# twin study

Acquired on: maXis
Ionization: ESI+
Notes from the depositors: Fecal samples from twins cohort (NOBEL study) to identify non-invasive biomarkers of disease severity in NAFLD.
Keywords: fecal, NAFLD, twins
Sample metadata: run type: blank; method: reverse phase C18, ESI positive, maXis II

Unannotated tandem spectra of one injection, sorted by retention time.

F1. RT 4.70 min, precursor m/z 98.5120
| Peak m/z | Int. |
| ----- | ----- |
| 78.001 | 6 |
| 86.004 | 6 |
| 87.004 | 73 |
| 88.003 | 9 |
| 90.953 | 4 |
| 95.010 | 8 |
| 96.009 | 100 |
| 97.006 | 8 |

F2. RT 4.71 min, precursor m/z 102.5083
| Peak m/z | Int. |
| ----- | ----- |
| 88.022 | 100 |
| 91.000 | 25 |
| 92.001 | 20 |
| 92.041 | 11 |
| 97.028 | 43 |
| 100.004 | 8 |
| 100.050 | 9 |
| 101.000 | 10 |

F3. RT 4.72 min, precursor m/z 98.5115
| Peak m/z | Int. |
| ----- | ----- |
| 77.877 | 5 |
| 87.003 | 77 |
| 87.057 | 6 |
| 88.026 | 5 |
| 90.947 | 9 |
| 92.947 | 3 |
| 96.010 | 100 |

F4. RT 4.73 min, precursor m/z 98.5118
| Peak m/z | Int. |
| ----- | ----- |
| 77.998 | 6 |
| 86.004 | 5 |
| 87.004 | 100 |
| 88.003 | 6 |
| 90.946 | 18 |
| 96.010 | 44 |

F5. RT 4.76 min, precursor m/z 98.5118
| Peak m/z | Int. |
| ----- | ----- |
| 74.944 | 2 |
| 78.000 | 8 |
| 87.003 | 100 |
| 90.947 | 7 |
| 95.014 | 4 |
| 95.984 | 2 |
| 96.009 | 70 |
| 96.109 | 2 |
| 96.127 | 4 |
| 97.010 | 6 |

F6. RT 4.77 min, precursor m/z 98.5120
| Peak m/z | Int. |
| ----- | ----- |
| 78.001 | 4 |
| 79.019 | 5 |
| 87.004 | 59 |
| 90.948 | 4 |
| 96.009 | 100 |
| 97.010 | 2 |

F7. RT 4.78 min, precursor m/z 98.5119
| Peak m/z | Int. |
| ----- | ----- |
| 86.008 | 4 |
| 87.004 | 44 |
| 87.027 | 5 |
| 88.005 | 8 |
| 90.948 | 3 |
| 95.014 | 4 |
| 95.029 | 5 |
| 96.010 | 100 |
| 97.012 | 8 |

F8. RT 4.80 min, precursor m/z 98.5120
| Peak m/z | Int. |
| ----- | ----- |
| 87.004 | 71 |
| 87.076 | 5 |
| 88.005 | 13 |
| 89.962 | 3 |
| 90.947 | 11 |
| 96.008 | 100 |

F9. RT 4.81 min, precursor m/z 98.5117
| Peak m/z | Int. |
| ----- | ----- |
| 78.002 | 5 |
| 86.005 | 12 |
| 87.004 | 67 |
| 87.119 | 6 |
| 88.011 | 5 |
| 88.951 | 2 |
| 96.009 | 100 |
| 97.009 | 7 |

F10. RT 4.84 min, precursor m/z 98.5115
| Peak m/z | Int. |
| ----- | ----- |
| 77.998 | 4 |
| 87.004 | 100 |
| 88.009 | 5 |
| 89.934 | 2 |
| 90.949 | 3 |
| 95.013 | 6 |
| 96.009 | 55 |
| 96.095 | 5 |
| 97.008 | 4 |

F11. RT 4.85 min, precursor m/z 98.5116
| Peak m/z | Int. |
| ----- | ----- |
| 77.999 | 11 |
| 81.957 | 3 |
| 87.004 | 95 |
| 87.116 | 5 |
| 95.011 | 6 |
| 96.010 | 100 |
| 96.135 | 5 |
| 97.010 | 26 |

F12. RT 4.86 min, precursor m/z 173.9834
| Peak m/z | Int. |
| ----- | ----- |
| 90.902 | 18 |
| 131.927 | 62 |
| 132.955 | 23 |
| 149.939 | 100 |
| 151.939 | 14 |
| 155.973 | 24 |
| 167.949 | 38 |
| 169.946 | 15 |
| 172.023 | 14 |
| 173.986 | 54 |
